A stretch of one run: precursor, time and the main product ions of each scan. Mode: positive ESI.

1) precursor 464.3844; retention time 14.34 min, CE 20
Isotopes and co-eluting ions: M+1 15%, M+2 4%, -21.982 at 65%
| Ion m/z | Int. (%) |
| --- | --- |
| 53.0002 | 25 |
| 89.0588 | 18 |
| 124.9987 | 15 |
| 126.9727 | 25 |
| 260.9446 | 16 |
| 297.2281 | 22 |
| 298.7961 | 37 |
| 385.3079 | 25 |
| 410.3018 | 29 |
| 464.3861 | 100 |

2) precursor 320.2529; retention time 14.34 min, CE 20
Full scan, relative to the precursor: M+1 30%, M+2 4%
| Ion m/z | Int. (%) |
| --- | --- |
| 146.0661 | 8 |
| 217.1570 | 21 |
| 221.1535 | 9 |
| 281.1741 | 14 |
| 284.7825 | 15 |
| 303.2030 | 3 |
| 320.2527 | 100 |

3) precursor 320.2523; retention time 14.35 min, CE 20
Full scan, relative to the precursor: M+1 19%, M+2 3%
| Ion m/z | Int. (%) |
| --- | --- |
| 129.8657 | 5 |
| 149.1398 | 2 |
| 225.2869 | 2 |
| 229.2224 | 2 |
| 289.0910 | 7 |
| 303.0142 | 2 |
| 320.2520 | 100 |

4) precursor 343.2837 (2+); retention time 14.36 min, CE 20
| Ion m/z | Int. (%) |
| --- | --- |
| 43.0534 | 73 |
| 53.0415 | 65 |
| 57.0701 | 41 |
| 60.0804 | 48 |
| 124.9974 | 45 |
| 166.0616 | 49 |
| 184.0739 | 100 |
| 226.2152 | 49 |
| 264.2683 | 75 |
| 265.2705 | 62 |

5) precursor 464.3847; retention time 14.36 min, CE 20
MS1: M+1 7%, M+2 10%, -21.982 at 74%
| Ion m/z | Int. (%) |
| --- | --- |
| 125.0002 | 46 |
| 170.9944 | 53 |
| 244.1254 | 45 |
| 369.2018 | 46 |
| 385.2982 | 44 |
| 418.8334 | 51 |
| 423.8038 | 66 |
| 425.1549 | 46 |
| 426.2923 | 47 |
| 464.3863 | 100 |

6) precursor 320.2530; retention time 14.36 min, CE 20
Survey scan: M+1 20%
| Ion m/z | Int. (%) |
| --- | --- |
| 45.0335 | 5 |
| 69.0456 | 1 |
| 113.9315 | 1 |
| 148.1243 | 1 |
| 182.0421 | 1 |
| 190.1332 | 1 |
| 197.8893 | 4 |
| 212.9646 | 4 |
| 239.0285 | 4 |
| 320.2535 | 100 |

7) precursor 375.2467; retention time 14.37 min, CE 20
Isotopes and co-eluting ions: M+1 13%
| Ion m/z | Int. (%) |
| --- | --- |
| 45.0315 | 7 |
| 81.8791 | 2 |
| 84.0436 | 8 |
| 90.9372 | 5 |
| 129.0555 | 6 |
| 171.0765 | 7 |
| 296.1223 | 100 |
| 297.1274 | 22 |
| 358.2794 | 10 |
| 375.2478 | 56 |

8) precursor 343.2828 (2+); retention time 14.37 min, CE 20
| Ion m/z | Int. (%) |
| --- | --- |
| 57.0699 | 31 |
| 109.1001 | 23 |
| 124.9978 | 33 |
| 184.0712 | 100 |
| 236.2355 | 31 |
| 264.2669 | 28 |
| 265.2745 | 33 |
| 279.1924 | 25 |
| 279.9497 | 24 |
| 345.2326 | 24 |

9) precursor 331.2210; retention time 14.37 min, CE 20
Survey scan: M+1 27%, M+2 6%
| Ion m/z | Int. (%) |
| --- | --- |
| 45.0325 | 100 |
| 55.9356 | 39 |
| 71.0938 | 37 |
| 155.0476 | 9 |
| 331.2229 | 82 |

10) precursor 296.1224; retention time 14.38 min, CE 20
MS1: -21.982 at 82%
| Ion m/z | Int. (%) |
| --- | --- |
| 55.0535 | 100 |
| 71.0475 | 44 |
| 128.9637 | 48 |
| 150.0119 | 38 |
| 183.1737 | 31 |
| 213.1247 | 9 |

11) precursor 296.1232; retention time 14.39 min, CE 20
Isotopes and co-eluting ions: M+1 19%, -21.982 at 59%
| Ion m/z | Int. (%) |
| --- | --- |
| 50.9202 | 21 |
| 59.0301 | 77 |
| 73.0853 | 33 |
| 105.0784 | 95 |
| 117.1210 | 21 |
| 171.1177 | 100 |
| 171.1304 | 42 |
| 177.1220 | 21 |
| 186.9265 | 72 |
| 239.0869 | 77 |

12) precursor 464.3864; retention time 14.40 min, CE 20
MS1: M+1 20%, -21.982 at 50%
| Ion m/z | Int. (%) |
| --- | --- |
| 44.0555 | 30 |
| 128.0448 | 15 |
| 133.0835 | 25 |
| 152.9931 | 12 |
| 218.0680 | 20 |
| 291.1196 | 17 |
| 295.0319 | 21 |
| 392.2086 | 11 |
| 398.0518 | 16 |
| 464.3817 | 100 |

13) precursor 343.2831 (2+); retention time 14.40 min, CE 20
| Ion m/z | Int. (%) |
| --- | --- |
| 41.0383 | 54 |
| 43.0537 | 51 |
| 51.0220 | 33 |
| 56.0493 | 53 |
| 57.0702 | 47 |
| 59.0305 | 34 |
| 71.0833 | 46 |
| 93.0688 | 32 |
| 184.0719 | 100 |
| 264.2631 | 45 |

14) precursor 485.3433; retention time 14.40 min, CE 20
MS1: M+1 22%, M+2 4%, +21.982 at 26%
| Ion m/z | Int. (%) |
| --- | --- |
| 45.0327 | 100 |
| 89.0597 | 52 |
| 125.0482 | 50 |
| 132.9878 | 53 |
| 205.1060 | 39 |
| 255.1405 | 45 |
| 359.1964 | 47 |
| 387.2779 | 55 |
| 426.4068 | 40 |
| 471.3238 | 32 |

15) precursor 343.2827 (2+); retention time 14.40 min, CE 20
| Ion m/z | Int. (%) |
| --- | --- |
| 41.0382 | 26 |
| 55.0541 | 28 |
| 83.0841 | 44 |
| 95.0827 | 65 |
| 124.9984 | 41 |
| 184.0705 | 100 |
| 264.2641 | 83 |
| 282.2770 | 29 |
| 283.2625 | 25 |
| 296.8954 | 37 |

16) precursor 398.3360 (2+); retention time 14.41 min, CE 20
| Ion m/z | Int. (%) |
| --- | --- |
| 43.0545 | 41 |
| 45.0337 | 83 |
| 60.0772 | 20 |
| 68.0581 | 20 |
| 69.0704 | 21 |
| 184.0726 | 71 |
| 264.2672 | 25 |
| 318.1061 | 100 |
| 319.1109 | 20 |
| 319.1912 | 26 |

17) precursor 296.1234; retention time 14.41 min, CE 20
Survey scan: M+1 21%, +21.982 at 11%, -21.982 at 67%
| Ion m/z | Int. (%) |
| --- | --- |
| 43.0538 | 66 |
| 45.0326 | 73 |
| 67.0532 | 80 |
| 73.0261 | 100 |
| 95.0843 | 84 |
| 158.9647 | 68 |
| 211.0943 | 86 |
| 211.2042 | 62 |
| 212.9637 | 70 |
| 217.1222 | 59 |

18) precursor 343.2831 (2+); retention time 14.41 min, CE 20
| Ion m/z | Int. (%) |
| --- | --- |
| 43.0555 | 30 |
| 44.0555 | 43 |
| 45.0327 | 60 |
| 57.0691 | 30 |
| 89.0596 | 42 |
| 116.0450 | 76 |
| 125.0020 | 32 |
| 125.0231 | 35 |
| 184.0711 | 100 |
| 264.2671 | 49 |

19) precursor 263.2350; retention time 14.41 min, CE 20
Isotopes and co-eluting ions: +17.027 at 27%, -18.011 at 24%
| Ion m/z | Int. (%) |
| --- | --- |
| 55.0166 | 100 |
| 56.9893 | 23 |
| 125.0585 | 23 |
| 138.0523 | 23 |
| 141.1273 | 74 |

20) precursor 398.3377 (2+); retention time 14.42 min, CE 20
| Ion m/z | Int. (%) |
| --- | --- |
| 43.0548 | 13 |
| 55.0521 | 19 |
| 57.0699 | 52 |
| 60.0806 | 12 |
| 71.0860 | 22 |
| 124.9993 | 27 |
| 184.0720 | 100 |
| 264.2629 | 20 |
| 283.2630 | 13 |
| 318.1055 | 51 |

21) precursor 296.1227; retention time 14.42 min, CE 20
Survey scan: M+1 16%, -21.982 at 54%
| Ion m/z | Int. (%) |
| --- | --- |
| 48.0078 | 17 |
| 71.0860 | 100 |
| 151.1094 | 92 |
| 182.8105 | 17 |
| 197.2066 | 17 |
| 201.1615 | 87 |
| 241.7487 | 17 |
| 264.2644 | 38 |
| 266.0804 | 17 |

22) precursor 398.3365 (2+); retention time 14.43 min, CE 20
| Ion m/z | Int. (%) |
| --- | --- |
| 41.0383 | 13 |
| 45.0330 | 54 |
| 46.0376 | 13 |
| 96.0755 | 15 |
| 184.0723 | 100 |
| 185.0716 | 16 |
| 262.2494 | 25 |
| 264.2664 | 50 |
| 265.2699 | 13 |
| 318.1061 | 38 |

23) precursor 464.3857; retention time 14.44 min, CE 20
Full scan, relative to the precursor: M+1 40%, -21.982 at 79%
| Ion m/z | Int. (%) |
| --- | --- |
| 71.0844 | 16 |
| 120.0788 | 23 |
| 148.9265 | 15 |
| 175.1486 | 14 |
| 187.0080 | 16 |
| 350.2536 | 17 |
| 352.8585 | 13 |
| 405.8241 | 16 |
| 413.3052 | 13 |
| 464.3856 | 100 |

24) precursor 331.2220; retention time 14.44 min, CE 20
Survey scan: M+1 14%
| Ion m/z | Int. (%) |
| --- | --- |
| 55.0547 | 100 |
| 56.9632 | 10 |
| 102.0454 | 64 |
| 126.0216 | 25 |
| 147.8528 | 10 |
| 242.8055 | 10 |
| 259.1600 | 75 |
| 331.2245 | 82 |

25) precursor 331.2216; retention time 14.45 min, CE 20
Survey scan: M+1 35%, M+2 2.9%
| Ion m/z | Int. (%) |
| --- | --- |
| 59.0293 | 80 |
| 82.0254 | 65 |
| 153.0345 | 16 |
| 159.1135 | 89 |
| 167.1257 | 44 |
| 179.9296 | 24 |
| 191.1427 | 56 |
| 276.1528 | 100 |
| 297.1551 | 16 |
| 316.3561 | 16 |

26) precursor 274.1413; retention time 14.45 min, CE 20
| Ion m/z | Int. (%) |
| --- | --- |
| 42.0411 | 85 |
| 44.0495 | 96 |
| 57.0698 | 64 |
| 61.4640 | 16 |
| 69.0687 | 58 |
| 85.0266 | 95 |
| 115.0544 | 58 |
| 116.0555 | 64 |
| 124.0396 | 89 |
| 189.0533 | 100 |

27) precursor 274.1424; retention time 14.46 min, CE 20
| Ion m/z | Int. (%) |
| --- | --- |
| 41.0382 | 25 |
| 43.7838 | 8 |
| 71.0862 | 47 |
| 146.9331 | 22 |
| 147.1150 | 16 |
| 150.0932 | 36 |
| 161.0622 | 46 |
| 230.1676 | 23 |
| 230.2519 | 100 |
| 231.2494 | 30 |

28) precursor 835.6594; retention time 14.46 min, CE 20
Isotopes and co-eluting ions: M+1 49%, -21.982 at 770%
| Ion m/z | Int. (%) |
| --- | --- |
| 119.0852 | 25 |
| 143.0856 | 29 |
| 229.1868 | 36 |
| 326.8007 | 26 |
| 575.4963 | 30 |
| 629.5458 | 28 |
| 647.4887 | 25 |
| 652.5933 | 30 |
| 653.5992 | 63 |
| 835.6517 | 100 |

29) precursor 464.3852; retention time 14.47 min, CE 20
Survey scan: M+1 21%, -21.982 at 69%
| Ion m/z | Int. (%) |
| --- | --- |
| 127.0362 | 38 |
| 154.0062 | 29 |
| 173.0186 | 27 |
| 207.0397 | 33 |
| 291.1926 | 21 |
| 377.1880 | 25 |
| 387.1050 | 21 |
| 417.8199 | 49 |
| 423.3261 | 43 |
| 464.3857 | 100 |

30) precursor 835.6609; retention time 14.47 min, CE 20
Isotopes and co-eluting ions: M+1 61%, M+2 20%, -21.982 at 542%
| Ion m/z | Int. (%) |
| --- | --- |
| 69.0704 | 16 |
| 162.9552 | 17 |
| 184.0710 | 56 |
| 519.3085 | 16 |
| 621.4571 | 17 |
| 652.5941 | 100 |
| 776.5850 | 15 |
| 780.5448 | 18 |
| 792.0485 | 14 |
| 835.6514 | 54 |

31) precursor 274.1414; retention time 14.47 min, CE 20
| Ion m/z | Int. (%) |
| --- | --- |
| 43.0175 | 63 |
| 57.0698 | 58 |
| 76.9563 | 58 |
| 123.0435 | 71 |
| 137.1302 | 66 |
| 161.0604 | 57 |
| 189.0532 | 94 |
| 202.1234 | 39 |
| 230.2442 | 52 |
| 256.2613 | 100 |

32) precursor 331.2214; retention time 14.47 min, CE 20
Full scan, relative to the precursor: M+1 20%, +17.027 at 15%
| Ion m/z | Int. (%) |
| --- | --- |
| 44.0130 | 56 |
| 44.0567 | 36 |
| 45.0325 | 53 |
| 57.0702 | 100 |
| 81.9431 | 8 |
| 105.0682 | 40 |
| 243.0554 | 8 |
| 312.2491 | 38 |
| 315.1776 | 26 |
| 331.2253 | 87 |

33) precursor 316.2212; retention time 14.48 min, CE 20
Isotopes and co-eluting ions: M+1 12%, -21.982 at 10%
| Ion m/z | Int. (%) |
| --- | --- |
| 70.9814 | 4 |
| 111.9007 | 4 |
| 117.0684 | 15 |
| 131.9423 | 4 |
| 224.0736 | 4 |
| 235.7720 | 4 |
| 250.9637 | 7 |
| 316.2232 | 100 |

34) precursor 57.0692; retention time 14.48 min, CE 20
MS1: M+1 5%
| Ion m/z | Int. (%) |
| --- | --- |
| 43.5180 | 100 |

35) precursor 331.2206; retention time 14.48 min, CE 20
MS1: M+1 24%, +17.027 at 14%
| Ion m/z | Int. (%) |
| --- | --- |
| 46.9767 | 11 |
| 67.0543 | 90 |
| 78.9840 | 75 |
| 83.0841 | 65 |
| 87.0469 | 11 |
| 151.9637 | 32 |
| 212.2347 | 56 |
| 230.0914 | 64 |
| 246.9871 | 42 |
| 331.2232 | 100 |

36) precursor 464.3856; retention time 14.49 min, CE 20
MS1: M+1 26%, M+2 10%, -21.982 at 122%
| Ion m/z | Int. (%) |
| --- | --- |
| 184.0727 | 17 |
| 287.1244 | 19 |
| 291.1541 | 25 |
| 333.6907 | 29 |
| 355.2299 | 17 |
| 357.3125 | 16 |
| 361.9828 | 17 |
| 420.3141 | 22 |
| 426.3551 | 17 |
| 464.3839 | 100 |

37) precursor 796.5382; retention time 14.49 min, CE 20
| Ion m/z | Int. (%) |
| --- | --- |
| 146.9787 | 15 |
| 147.9849 | 11 |
| 184.0719 | 100 |
| 204.0839 | 10 |
| 613.4746 | 17 |
| 614.4777 | 14 |
| 781.5538 | 11 |
| 782.5568 | 18 |
| 783.5663 | 11 |
| 796.5377 | 32 |

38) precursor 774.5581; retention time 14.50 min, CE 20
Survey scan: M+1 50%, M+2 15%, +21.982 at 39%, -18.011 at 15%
| Ion m/z | Int. (%) |
| --- | --- |
| 57.0331 | 5 |
| 125.0038 | 4 |
| 164.9183 | 5 |
| 184.0715 | 100 |
| 185.0894 | 5 |
| 756.5034 | 5 |
| 756.5489 | 28 |
| 757.5532 | 10 |
| 772.5302 | 5 |
| 772.5804 | 5 |

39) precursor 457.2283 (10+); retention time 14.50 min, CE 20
| Ion m/z | Int. (%) |
| --- | --- |
| 41.0390 | 48 |
| 45.0334 | 43 |
| 152.1414 | 42 |
| 177.1224 | 36 |
| 179.1779 | 50 |
| 261.1497 | 38 |
| 326.3069 | 44 |
| 337.2685 | 32 |
| 457.2299 | 100 |
| 670.5349 | 37 |

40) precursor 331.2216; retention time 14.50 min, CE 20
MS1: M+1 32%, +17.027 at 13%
| Ion m/z | Int. (%) |
| --- | --- |
| 44.0503 | 31 |
| 105.0667 | 17 |
| 129.1588 | 6 |
| 147.1200 | 39 |
| 174.8988 | 28 |
| 185.0995 | 18 |
| 209.1339 | 11 |
| 246.9645 | 21 |
| 312.2488 | 15 |
| 331.2222 | 100 |

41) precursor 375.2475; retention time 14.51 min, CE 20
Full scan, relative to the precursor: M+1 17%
| Ion m/z | Int. (%) |
| --- | --- |
| 40.0254 | 4 |
| 170.8649 | 6 |
| 211.0350 | 8 |
| 211.0532 | 5 |
| 222.0855 | 9 |
| 294.9822 | 3 |
| 296.1227 | 100 |
| 297.1266 | 25 |
| 320.1523 | 6 |
| 375.2469 | 63 |

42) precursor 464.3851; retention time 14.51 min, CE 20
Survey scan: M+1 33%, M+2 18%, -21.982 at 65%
| Ion m/z | Int. (%) |
| --- | --- |
| 125.0532 | 18 |
| 138.9902 | 24 |
| 205.0501 | 17 |
| 235.9555 | 19 |
| 247.8203 | 17 |
| 258.9884 | 20 |
| 336.1645 | 15 |
| 403.9021 | 17 |
| 420.2722 | 16 |
| 464.3885 | 100 |

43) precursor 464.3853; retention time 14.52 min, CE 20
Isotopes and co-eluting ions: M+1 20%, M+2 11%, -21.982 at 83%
| Ion m/z | Int. (%) |
| --- | --- |
| 44.0495 | 34 |
| 131.9601 | 15 |
| 175.0069 | 21 |
| 191.1036 | 20 |
| 318.1052 | 26 |
| 349.1630 | 15 |
| 395.7361 | 17 |
| 407.1777 | 30 |
| 414.3162 | 28 |
| 464.3849 | 100 |

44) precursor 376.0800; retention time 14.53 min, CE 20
| Ion m/z | Int. (%) |
| --- | --- |
| 57.0699 | 9 |
| 157.0996 | 8 |
| 188.0706 | 5 |
| 193.2572 | 4 |
| 211.0377 | 8 |
| 296.1215 | 100 |
| 297.1246 | 21 |
| 298.1319 | 4 |
| 317.9995 | 4 |
| 348.1995 | 5 |

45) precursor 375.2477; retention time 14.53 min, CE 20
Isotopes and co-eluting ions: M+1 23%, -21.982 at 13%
| Ion m/z | Int. (%) |
| --- | --- |
| 43.0529 | 10 |
| 70.0812 | 2 |
| 143.0458 | 8 |
| 156.0745 | 8 |
| 196.0736 | 7 |
| 295.2925 | 4 |
| 296.1231 | 100 |
| 297.1274 | 7 |
| 300.9273 | 7 |
| 375.2457 | 45 |

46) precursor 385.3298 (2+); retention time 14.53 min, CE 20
| Ion m/z | Int. (%) |
| --- | --- |
| 41.0394 | 100 |
| 45.0325 | 50 |
| 169.3196 | 41 |
| 182.2947 | 42 |
| 184.0700 | 97 |
| 221.1870 | 46 |
| 236.2264 | 72 |
| 250.2488 | 54 |
| 264.2657 | 76 |
| 366.2118 | 62 |

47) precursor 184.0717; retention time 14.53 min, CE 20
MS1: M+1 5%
| Ion m/z | Int. (%) |
| --- | --- |
| 46.4074 | 100 |
| 84.6904 | 100 |
| 141.2730 | 100 |
| 174.2430 | 100 |

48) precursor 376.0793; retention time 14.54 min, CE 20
| Ion m/z | Int. (%) |
| --- | --- |
| 135.0437 | 11 |
| 179.0664 | 12 |
| 185.0727 | 11 |
| 211.0347 | 7 |
| 237.1048 | 3 |
| 246.2220 | 11 |
| 296.1233 | 100 |
| 297.1263 | 37 |
| 297.8274 | 3 |
| 317.9663 | 7 |

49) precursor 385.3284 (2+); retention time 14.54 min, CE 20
| Ion m/z | Int. (%) |
| --- | --- |
| 87.0412 | 55 |
| 124.9978 | 68 |
| 135.1149 | 39 |
| 184.0735 | 100 |
| 236.2505 | 39 |
| 242.6347 | 57 |
| 248.2431 | 42 |
| 264.2665 | 71 |
| 282.9789 | 29 |
| 339.2091 | 25 |

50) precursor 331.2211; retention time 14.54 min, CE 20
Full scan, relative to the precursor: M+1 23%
| Ion m/z | Int. (%) |
| --- | --- |
| 55.0178 | 71 |
| 143.9760 | 10 |
| 147.0666 | 51 |
| 174.8580 | 35 |
| 183.0103 | 10 |
| 193.0266 | 38 |
| 207.0827 | 38 |
| 223.0609 | 43 |
| 230.2448 | 41 |
| 331.2219 | 100 |

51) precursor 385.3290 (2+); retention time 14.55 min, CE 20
| Ion m/z | Int. (%) |
| --- | --- |
| 53.0013 | 20 |
| 57.0690 | 26 |
| 60.0809 | 29 |
| 128.0611 | 26 |
| 150.5711 | 23 |
| 166.0609 | 19 |
| 184.0722 | 100 |
| 262.2506 | 31 |
| 340.3533 | 42 |
| 368.3329 | 23 |

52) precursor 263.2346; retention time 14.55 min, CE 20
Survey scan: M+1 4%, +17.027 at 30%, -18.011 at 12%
| Ion m/z | Int. (%) |
| --- | --- |
| 43.0557 | 100 |
| 135.0024 | 81 |
| 189.9859 | 24 |
| 229.0844 | 24 |

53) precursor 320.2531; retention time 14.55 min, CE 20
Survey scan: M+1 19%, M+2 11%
| Ion m/z | Int. (%) |
| --- | --- |
| 56.0490 | 22 |
| 171.0338 | 4 |
| 181.8861 | 5 |
| 259.9628 | 4 |
| 264.1967 | 4 |
| 278.8096 | 4 |
| 320.2542 | 100 |

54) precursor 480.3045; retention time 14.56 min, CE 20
| Ion m/z | Int. (%) |
| --- | --- |
| 44.0503 | 32 |
| 55.0530 | 25 |
| 57.0689 | 13 |
| 67.0539 | 19 |
| 69.0667 | 14 |
| 97.1006 | 12 |
| 107.0854 | 16 |
| 139.0943 | 15 |
| 339.2853 | 100 |
| 340.2874 | 21 |

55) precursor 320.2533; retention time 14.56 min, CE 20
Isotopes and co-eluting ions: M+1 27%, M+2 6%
| Ion m/z | Int. (%) |
| --- | --- |
| 59.0399 | 6 |
| 65.0209 | 6 |
| 66.0208 | 6 |
| 166.0872 | 40 |
| 198.0020 | 6 |
| 277.8314 | 24 |
| 292.1209 | 6 |
| 300.8948 | 6 |
| 310.3632 | 6 |
| 320.2530 | 100 |

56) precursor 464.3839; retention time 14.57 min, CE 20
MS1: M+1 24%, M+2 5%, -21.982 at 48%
| Ion m/z | Int. (%) |
| --- | --- |
| 62.9805 | 29 |
| 105.0729 | 17 |
| 131.0840 | 19 |
| 153.0193 | 20 |
| 162.9812 | 26 |
| 184.0744 | 45 |
| 243.0623 | 29 |
| 387.0806 | 16 |
| 442.1534 | 26 |
| 464.3850 | 100 |

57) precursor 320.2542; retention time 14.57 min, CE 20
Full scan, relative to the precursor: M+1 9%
| Ion m/z | Int. (%) |
| --- | --- |
| 49.2419 | 8 |
| 86.1780 | 8 |
| 96.5920 | 8 |
| 124.4160 | 8 |
| 140.7579 | 8 |
| 142.8669 | 24 |
| 163.2538 | 8 |
| 190.0095 | 25 |
| 225.4037 | 15 |
| 320.2519 | 100 |

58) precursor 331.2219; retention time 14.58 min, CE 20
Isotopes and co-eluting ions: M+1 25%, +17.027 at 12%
| Ion m/z | Int. (%) |
| --- | --- |
| 41.0377 | 38 |
| 53.0265 | 7 |
| 71.0848 | 28 |
| 83.0209 | 7 |
| 206.1748 | 7 |
| 221.0510 | 45 |
| 237.9995 | 42 |
| 302.0030 | 18 |
| 304.0822 | 8 |
| 331.2192 | 100 |

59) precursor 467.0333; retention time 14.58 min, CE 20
| Ion m/z | Int. (%) |
| --- | --- |
| 41.0389 | 22 |
| 57.0703 | 18 |
| 154.9612 | 21 |
| 161.9955 | 20 |
| 163.0132 | 33 |
| 172.0243 | 19 |
| 184.0710 | 27 |
| 269.7954 | 24 |
| 465.3891 | 44 |
| 467.0373 | 100 |

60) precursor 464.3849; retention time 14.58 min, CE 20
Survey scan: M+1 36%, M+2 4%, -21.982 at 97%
| Ion m/z | Int. (%) |
| --- | --- |
| 44.0485 | 10 |
| 62.9816 | 11 |
| 148.9273 | 11 |
| 175.1492 | 10 |
| 217.9449 | 12 |
| 235.8197 | 9 |
| 318.0666 | 19 |
| 358.1630 | 10 |
| 405.0898 | 11 |
| 464.3855 | 100 |

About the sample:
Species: Homo sapiens
Mass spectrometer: Bruker TIMS tof MS
Sample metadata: extract: FASP residue (concentrate); material: urine; chromatography: Reversed phase; Bruker Intensity Solo 1.8 C18-2 (2.1 × 100 mm 1.8 μm 90 Å)
Data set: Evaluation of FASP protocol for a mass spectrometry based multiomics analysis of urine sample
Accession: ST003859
